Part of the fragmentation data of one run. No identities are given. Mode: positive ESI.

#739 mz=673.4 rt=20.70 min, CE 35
212.1	102
229.2	126
230.2	83
246.1	49
258.0	454
284.1	68
300.2	79
312.2	50
313.1	46
328.2	263
329.1	915
345.3	62
355.2	56
382.3	48
383.3	108
399.4	392
400.2	453
416.3	112
428.1	299
454.2	134
471.3	114
499.2	230
585.5	55
602.4	57
638.3	420
639.3	91
655.5	408
656.4	999

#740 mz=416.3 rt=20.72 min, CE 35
141.1	35
143.1	70
157.1	59
158.2	260
171.0	158
175.1	939
186.1	160
197.2	33
211.0	54
212.1	54
229.1	882
242.0	121
246.2	114
300.3	48
311.3	41
327.0	55
328.1	167
338.1	27
345.0	28
356.3	27
370.3	33
374.2	50
381.2	688
382.2	175
397.5	45
398.4	352
399.2	999
406.6	22

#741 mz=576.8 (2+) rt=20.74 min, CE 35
272.1	66
289.1	268
307.1	70
335.1	242
388.2	298
400.8	245
436.2	112
501.4	166
506.9	93
513.8	86
515.3	213
516.0	134
522.6	226
547.2	96
558.6	204
559.4	198
565.2	175
566.9	124
567.9	999
588.4	277
717.5	350
718.5	56
800.5	194
818.5	969
819.5	189
828.4	55
864.3	54
1032.5	106

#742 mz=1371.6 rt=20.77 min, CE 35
520.3	126
631.3	269
692.3	200
706.4	132
720.3	131
803.3	172
835.4	195
852.4	663
874.3	152
950.4	257
963.4	136
968.5	231
981.5	202
1021.4	425
1038.9	139
1039.6	392
1065.5	125
1082.5	446
1092.5	356
1110.4	403
1207.5	181
1225.4	804
1229.6	602
1280.7	339
1327.4	123
1336.5	135
1353.6	999
1354.7	579

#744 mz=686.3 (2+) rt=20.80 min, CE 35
245.1	44
262.1	113
333.2	144
391.3	72
404.2	156
502.2	153
520.4	67
532.4	79
541.8	126
606.4	424
615.3	999
615.9	43
659.8	43
662.3	91
668.4	276
677.3	418
852.4	664
950.3	54
968.4	106
981.4	435
1021.5	72
1039.3	166
1082.5	558
1092.4	100
1110.4	239
1207.5	44
1225.4	207
1229.6	48

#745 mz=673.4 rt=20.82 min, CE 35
212.1	143
229.1	135
230.1	92
246.1	57
258.1	541
284.2	76
300.1	85
328.4	377
329.2	894
345.2	75
355.2	56
357.3	57
383.2	90
398.7	55
399.5	380
400.2	533
416.4	105
428.1	350
454.3	164
471.3	104
499.3	299
602.4	75
631.4	61
638.4	460
639.4	93
654.9	111
655.7	589
656.5	999

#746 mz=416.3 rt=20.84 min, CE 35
141.0	34
143.1	70
157.1	52
158.1	289
171.0	149
175.1	999
186.2	148
197.1	33
211.1	57
212.1	47
229.1	954
242.2	122
246.3	131
300.1	61
311.3	33
327.0	77
328.1	217
338.2	42
345.3	56
356.3	27
370.3	29
374.3	38
381.2	710
382.3	154
397.7	111
398.7	558
399.4	793
407.0	45

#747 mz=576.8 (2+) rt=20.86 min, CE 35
272.1	71
289.2	266
307.2	58
335.1	289
388.2	331
400.8	222
436.2	114
501.3	168
506.9	75
513.6	99
515.5	345
522.3	109
523.0	144
547.3	83
558.2	193
559.2	286
565.3	208
567.0	176
568.0	999
588.4	277
589.4	56
717.5	314
800.5	197
801.4	68
818.5	934
819.5	208
864.3	73
1032.5	102

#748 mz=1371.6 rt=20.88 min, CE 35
515.3	150
631.3	253
662.4	176
675.4	163
692.3	237
706.4	198
803.3	173
835.5	265
840.4	151
852.4	608
874.3	150
950.3	482
968.2	322
981.5	280
1021.4	648
1039.4	672
1065.5	232
1082.5	506
1092.6	407
1110.4	478
1207.3	267
1225.4	800
1229.7	526
1280.7	367
1327.6	160
1336.5	172
1353.5	999
1354.5	656

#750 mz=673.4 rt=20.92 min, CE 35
212.0	107
229.1	144
230.2	89
258.0	466
284.1	51
300.2	75
312.1	46
313.2	49
328.4	331
329.2	801
345.2	56
355.0	66
357.2	53
382.3	55
383.2	72
399.2	297
400.2	517
416.2	105
428.2	294
454.2	148
471.4	100
499.3	222
602.6	66
638.5	413
639.4	72
654.5	70
655.5	452
656.4	999

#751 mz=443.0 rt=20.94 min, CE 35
156.0	43
178.0	27
200.0	346
202.1	26
232.0	102
234.1	34
265.0	357
266.0	999
293.1	92
323.0	147
334.1	25
336.1	122
384.1	30
415.2	21
424.2	101
425.1	216
426.1	431
433.5	271
434.4	60

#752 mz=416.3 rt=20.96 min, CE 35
130.2	22
141.0	33
143.1	61
157.1	55
158.0	275
170.9	128
175.0	870
186.1	156
197.2	28
211.1	51
212.2	40
229.0	806
242.0	113
246.2	100
300.2	44
311.3	34
327.0	83
328.1	242
345.3	38
370.3	39
374.3	45
380.2	32
381.3	607
382.3	155
398.1	350
399.3	999
406.4	25
407.4	65

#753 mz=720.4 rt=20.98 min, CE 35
258.1	41
276.2	50
314.0	41
389.3	36
399.2	31
409.1	29
427.1	74
490.4	59
538.3	43
556.3	57
573.3	30
574.3	38
591.3	128
646.5	45
647.5	24
658.5	33
666.3	22
676.3	30
684.4	111
688.4	39
689.3	41
697.7	41
698.5	35
701.8	258
702.5	999
703.4	41
710.6	97
711.5	38

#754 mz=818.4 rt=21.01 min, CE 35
272.1	28
300.2	32
354.2	21
371.2	27
413.4	24
431.3	27
467.3	20
484.4	21
501.2	21
512.5	23
570.4	44
571.5	72
588.4	999
717.5	26
739.5	30
756.2	31
757.4	89
772.5	20
774.5	490
782.3	33
783.5	68
784.5	41
788.6	23
799.7	93
800.6	290
801.5	452

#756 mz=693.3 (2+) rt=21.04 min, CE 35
262.1	143
333.2	182
360.3	111
404.2	249
502.2	191
532.3	121
546.3	105
548.7	152
613.4	502
622.4	999
630.4	115
657.6	94
666.8	90
674.5	369
675.4	787
676.2	206
683.5	323
684.4	510
754.5	136
866.4	859
982.3	161
995.5	477
1035.3	99
1053.5	214
1096.5	488
1106.5	105
1124.4	305
1239.5	239

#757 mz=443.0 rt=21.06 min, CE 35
156.1	44
178.1	31
200.0	347
202.1	24
232.0	101
234.1	28
265.0	318
266.0	999
267.2	32
292.1	22
293.0	59
323.0	158
333.9	32
336.2	105
384.2	22
407.2	31
409.9	24
415.3	23
424.1	70
425.1	200
426.0	485
431.5	26
433.5	192
434.3	44

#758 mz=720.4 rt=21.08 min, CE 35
258.2	37
276.2	36
314.0	42
389.4	32
399.0	26
409.1	30
427.1	69
490.4	43
538.2	43
556.2	47
574.3	35
590.7	29
591.5	68
646.2	22
647.1	30
658.4	31
666.4	29
676.2	32
684.4	109
688.5	26
689.5	41
698.3	43
702.3	999
703.5	26
710.6	49
711.3	28

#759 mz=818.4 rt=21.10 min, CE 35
272.1	33
300.0	30
371.3	24
413.2	42
494.1	30
501.4	29
512.2	26
530.4	27
553.3	25
570.6	54
571.4	61
588.5	999
717.5	22
739.5	26
756.5	43
757.5	71
765.5	20
774.4	545
783.4	63
784.4	47
788.5	45
799.5	68
800.5	362
801.5	436
808.5	21

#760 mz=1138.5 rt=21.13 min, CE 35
588.5	193
832.3	22
952.2	27
1012.5	35
1029.6	27
1030.7	26
1047.5	283
1077.4	29
1094.6	79
1102.5	29
1103.5	91
1104.5	84
1119.9	88
1120.8	473
1121.6	999

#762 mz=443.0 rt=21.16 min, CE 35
155.9	54
178.1	29
200.1	321
232.0	102
234.0	37
265.0	323
266.0	999
292.0	26
293.1	56
323.0	135
334.0	24
336.1	122
384.0	26
424.3	80
425.3	187
426.1	394
433.3	93
433.9	102

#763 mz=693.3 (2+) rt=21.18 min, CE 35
262.1	113
333.2	166
360.1	149
391.2	77
404.3	277
482.2	83
502.3	106
532.3	111
546.2	126
548.8	83
613.4	321
622.3	900
630.3	81
657.5	133
674.5	389
675.4	999
676.4	335
683.6	339
684.3	466
754.6	115
866.5	655
982.3	125
995.4	388
1035.4	79
1053.4	188
1096.6	460
1124.5	173
1239.4	187

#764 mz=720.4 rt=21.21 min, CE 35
258.2	36
276.2	38
314.0	36
389.3	35
409.2	40
427.1	66
445.2	28
490.3	63
538.4	51
556.2	57
574.4	29
590.7	31
591.4	108
640.4	25
646.8	61
658.5	35
666.3	25
676.4	25
684.5	93
688.8	43
689.5	27
697.6	30
698.3	36
701.8	150
702.4	999
703.3	32
710.5	50
711.3	39

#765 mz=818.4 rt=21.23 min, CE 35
272.1	32
300.1	40
354.2	24
371.1	34
413.0	51
431.2	21
484.3	27
501.4	22
502.4	24
512.3	54
570.4	50
571.5	67
588.4	999
626.3	25
738.5	21
739.5	27
756.6	54
757.6	52
764.5	22
773.8	57
774.5	526
782.4	31
783.5	60
784.5	36
788.7	44
799.4	74
800.5	350
801.4	399

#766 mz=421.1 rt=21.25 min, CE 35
210.0	999
402.2	44
403.1	157
404.1	336
411.5	22
412.2	25

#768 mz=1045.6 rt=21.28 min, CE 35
391.2	28
408.1	28
489.5	26
504.1	34
521.4	58
573.4	30
590.5	31
634.3	38
652.4	31
680.4	27
698.4	42
740.7	29
741.5	84
758.5	177
810.5	30
827.5	44
828.6	39
845.6	64
983.7	53
997.6	83
1000.5	39
1001.6	289
1009.7	93
1010.7	86
1011.7	27
1015.6	343
1027.6	999
1028.6	340

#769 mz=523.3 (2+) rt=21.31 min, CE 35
238.1	61
270.1	47
370.8	22
376.3	50
379.8	175
405.7	68
414.3	999
414.9	58
423.3	355
489.3	37
500.9	30
504.4	46
505.2	277
505.9	47
513.9	68
514.6	105
590.4	150
661.5	25
758.4	256
845.5	131

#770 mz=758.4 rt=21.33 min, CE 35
252.1	67
270.2	71
359.2	70
365.2	79
434.2	89
462.3	65
480.2	153
489.4	75
497.3	112
548.2	68
549.3	70
566.4	107
567.3	125
584.4	69
601.5	87
602.5	61
661.4	67
680.4	129
696.5	94
698.5	216
706.5	65
714.5	433
722.6	129
723.5	134
724.4	79
739.8	217
740.5	972
741.4	999

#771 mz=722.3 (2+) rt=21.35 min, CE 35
249.2	102
277.0	56
321.2	185
434.3	46
437.1	75
521.5	104
566.2	59
575.6	228
584.3	999
584.9	76
636.4	127
641.0	59
680.2	34
704.8	78
764.4	92
791.4	38
808.3	33
878.5	282
923.4	66
1007.5	279
1088.4	40
1105.6	46
1106.4	67
1123.4	106
1149.8	33
1150.6	62
1167.6	689
1168.6	49

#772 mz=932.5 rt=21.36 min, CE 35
359.3	40
408.1	40
472.2	36
497.4	33
503.3	39
521.3	54
539.3	48
573.4	36
577.4	79
680.5	43
698.4	60
723.4	49
740.2	35
741.6	163
758.4	164
827.7	37
867.5	35
870.6	67
879.5	38
884.4	161
885.5	40
888.5	262
896.6	102
897.6	116
898.5	42
902.6	443
914.5	999
915.6	398

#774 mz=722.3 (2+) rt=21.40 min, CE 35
249.1	95
276.9	47
321.2	189
434.3	42
437.2	76
521.3	114
566.4	93
575.5	238
584.3	999
585.0	56
636.4	125
640.9	39
704.7	83
764.5	77
791.2	44
808.4	42
878.5	270
923.4	64
989.5	37
1007.5	272
1088.4	40
1105.5	51
1106.5	76
1123.4	134
1150.5	62
1167.5	709
1168.5	68
1210.5	43

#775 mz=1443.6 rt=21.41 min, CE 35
521.3	230
630.3	122
636.4	133
647.2	178
747.4	81
808.3	55
861.5	59
878.5	260
906.3	85
923.4	157
975.5	76
992.7	78
993.5	83
1007.5	74
1010.3	95
1088.5	126
1105.4	123
1106.5	109
1123.4	153
1149.8	83
1150.7	130
1167.5	384
1280.6	62
1352.7	86
1407.7	188
1408.7	225
1425.6	999
1426.7	643

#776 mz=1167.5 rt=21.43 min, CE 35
521.4	137
629.4	21
630.4	34
636.3	43
647.3	34
699.3	35
717.3	26
795.3	23
812.4	67
829.5	29
830.3	30
847.3	36
878.6	115
1076.5	41
1131.5	55
1132.5	103
1133.6	57
1149.0	54
1149.8	397
1150.6	999

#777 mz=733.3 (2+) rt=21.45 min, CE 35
249.2	116
321.2	139
521.4	337
586.2	107
586.9	173
588.3	86
595.5	999
652.0	192
688.0	139
703.3	85
715.6	612
716.6	82
724.4	338
725.0	165
900.5	109
945.4	761
946.5	167
1029.5	171
1032.5	94
1145.5	279
1146.6	99
1171.5	142
1172.6	159
1189.5	587
1190.6	134
1232.6	181
1319.6	164
1337.7	104

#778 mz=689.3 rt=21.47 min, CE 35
222.3	80
239.1	184
240.1	161
242.2	86
257.2	275
258.2	532
275.2	363
301.2	72
302.0	202
329.2	68
353.2	74
369.1	365
387.0	400
388.2	178
396.4	110
397.1	999
414.3	74
415.1	691
432.0	130
475.3	225
525.4	70
543.3	106
653.4	126
654.4	107
670.8	287
671.5	663
672.5	673
679.4	85

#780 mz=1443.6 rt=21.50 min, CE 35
521.4	302
629.5	82
630.3	161
636.5	116
647.2	276
747.4	83
791.3	128
808.3	83
861.4	96
878.5	308
923.3	208
975.5	112
992.5	114
993.4	98
1007.6	127
1010.4	135
1088.5	185
1105.5	124
1106.5	155
1123.5	202
1150.5	182
1167.5	535
1352.7	182
1407.7	295
1408.6	242
1425.0	90
1425.7	999
1426.7	888

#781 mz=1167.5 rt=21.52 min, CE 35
521.3	132
630.4	33
636.4	38
647.3	31
699.3	23
717.3	32
795.4	22
812.3	54
829.4	26
830.4	35
847.4	34
861.4	22
878.5	108
1076.5	39
1114.5	21
1131.7	65
1132.6	73
1133.6	48
1149.5	296
1150.5	999

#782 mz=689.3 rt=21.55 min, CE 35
222.1	75
239.1	232
240.1	156
242.0	107
257.2	275
258.2	462
275.2	316
301.2	73
302.0	171
329.2	95
353.3	65
368.5	115
369.2	216
387.0	342
388.2	163
397.0	999
415.0	726
432.0	105
475.3	207
525.2	73
543.1	111
617.4	74
653.3	97
654.4	82
670.6	183
671.4	690
672.3	733
679.4	106

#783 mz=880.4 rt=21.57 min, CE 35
300.1	111
333.2	255
348.1	341
402.2	101
419.2	154
447.2	198
459.1	177
462.3	142
473.4	104
488.1	110
530.2	249
533.3	175
548.2	479
558.2	238
602.3	283
617.3	169
619.5	117
629.3	187
635.3	110
647.4	432
680.4	986
716.3	117
734.4	181
844.5	120
845.4	99
861.4	255
862.4	999
863.5	139

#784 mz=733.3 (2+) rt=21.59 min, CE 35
249.1	130
321.2	132
521.3	436
586.6	249
595.4	999
652.0	256
688.1	122
703.4	180
714.5	100
715.4	415
716.2	210
723.9	101
724.6	541
878.5	92
900.5	133
945.4	792
946.4	161
1029.5	214
1032.4	106
1117.5	97
1145.6	230
1171.5	125
1172.5	153
1189.6	629
1190.6	142
1232.5	215
1319.6	144
1337.6	155

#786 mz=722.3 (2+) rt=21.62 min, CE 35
249.1	97
277.0	64
321.2	186
434.3	36
437.2	74
521.4	101
566.5	70
575.5	211
584.4	999
636.4	116
640.9	54
704.3	39
705.0	60
764.4	72
791.4	34
808.4	37
878.5	255
923.4	62
1007.5	287
1088.5	27
1105.4	51
1106.5	63
1123.4	108
1149.6	34
1150.5	76
1167.5	676
1168.6	51
1210.5	38

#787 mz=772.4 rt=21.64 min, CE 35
244.2	150
280.2	71
303.1	272
324.3	63
325.1	159
345.1	106
357.2	117
367.1	256
369.2	60
371.2	234
386.2	78
387.2	231
388.1	122
393.2	113
413.3	93
416.1	703
438.2	157
458.2	217
483.4	67
484.2	441
501.3	663
511.3	64
529.3	999
626.4	58
630.4	109
681.5	114
753.2	60
754.1	112

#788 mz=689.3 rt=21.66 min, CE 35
222.1	78
239.2	196
240.2	114
242.1	83
257.1	294
258.1	440
274.2	41
275.2	307
284.1	49
301.3	97
302.2	151
329.1	64
369.0	347
387.0	323
388.3	158
397.0	999
415.0	688
432.2	96
440.4	42
475.3	198
525.1	81
543.4	74
653.4	91
654.4	87
670.3	139
671.4	818
672.4	613
679.4	67

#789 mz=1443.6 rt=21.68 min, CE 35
521.3	286
630.2	120
636.4	127
647.4	173
747.4	99
764.4	99
791.3	120
861.5	84
878.5	323
906.2	96
923.3	219
975.4	140
993.5	106
1007.4	117
1010.5	82
1088.5	190
1105.5	163
1106.5	119
1123.4	149
1149.7	93
1150.6	151
1167.6	494
1352.7	174
1407.7	269
1408.7	165
1413.7	87
1425.7	999
1426.7	790

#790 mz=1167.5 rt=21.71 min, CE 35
521.3	118
630.2	38
636.4	35
647.2	32
699.3	29
716.4	21
717.3	32
747.4	20
794.2	22
795.3	22
811.7	24
812.3	55
829.3	32
830.3	40
847.5	54
861.5	24
878.5	129
1076.6	48
1114.6	22
1131.6	59
1132.6	111
1133.5	59
1149.0	45
1149.7	419
1150.6	999

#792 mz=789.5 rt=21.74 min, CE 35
330.2	212
361.3	413
411.2	138
413.2	185
425.2	129
429.2	334
431.1	128
443.1	239
476.3	269
494.1	179
496.2	125
497.3	126
512.3	232
514.3	260
524.2	240
526.3	209
541.8	133
542.4	267
544.3	135
559.3	138
577.4	913
607.4	167
625.4	570
643.4	371
745.5	122
753.5	147
770.9	127
771.5	999

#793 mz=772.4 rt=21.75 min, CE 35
244.3	159
280.3	82
296.1	54
303.1	306
324.4	62
325.2	160
345.1	129
357.3	119
367.1	263
369.1	71
371.1	245
386.4	90
387.3	183
388.1	124
393.2	111
395.3	55
413.3	90
416.0	673
438.2	156
458.1	213
484.1	466
501.2	634
529.2	999
626.5	53
630.5	80
681.6	118
753.4	51
754.5	81

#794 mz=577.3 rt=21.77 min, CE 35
215.1	62
217.1	50
230.1	125
248.1	335
262.1	33
300.1	34
312.1	56
318.2	56
330.3	97
343.2	114
361.3	999
369.3	32
385.2	72
386.1	46
387.2	37
395.3	64
403.2	56
413.2	330
431.2	403
476.2	66
480.4	46
515.6	44
533.4	193
541.2	136
558.4	50
559.3	559
567.3	59
568.1	178

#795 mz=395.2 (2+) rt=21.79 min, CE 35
185.1	157
213.1	181
377.2	24
386.2	496
386.9	29
577.4	999
578.5	31
676.5	35

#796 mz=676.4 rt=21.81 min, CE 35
230.1	71
248.2	192
298.1	111
312.2	75
316.2	172
330.2	125
361.3	297
395.2	52
399.1	150
400.7	52
401.4	115
411.3	58
413.1	151
429.0	126
431.2	70
476.3	287
484.2	76
485.2	62
494.1	121
502.4	65
512.3	314
530.3	257
577.5	81
597.5	52
632.5	104
640.3	178
657.6	137
658.4	999

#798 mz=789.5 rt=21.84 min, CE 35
312.1	91
330.1	159
361.3	371
411.3	108
413.2	140
425.2	113
429.2	231
431.2	110
443.2	231
476.3	218
494.2	162
496.5	96
497.3	108
508.2	95
512.3	205
514.3	223
524.3	194
526.3	187
542.3	258
544.2	103
559.4	105
577.4	737
607.3	169
625.3	511
643.5	272
745.5	92
753.5	150
771.5	999

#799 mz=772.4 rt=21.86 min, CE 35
244.1	173
280.2	69
303.2	283
324.4	60
325.1	173
345.1	111
357.3	113
367.1	264
369.1	79
371.1	277
386.2	94
387.3	190
388.3	140
393.1	117
413.1	100
416.2	729
438.3	170
456.2	77
458.2	204
483.6	65
484.2	407
501.2	646
529.2	999
630.5	90
679.8	303
681.4	126
754.6	62
755.8	80

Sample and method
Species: Homo sapiens
Instrument: Thermo LTQ XL
Sample: material: sweat; method: gel loaded with 2ug_Protein; treatment: exercise on treadmill; fraction: gel slice C; chromatography: Reversed phase; Easy-Spray PepMap 50µm x 150µm, 100Å, 2µm
Project: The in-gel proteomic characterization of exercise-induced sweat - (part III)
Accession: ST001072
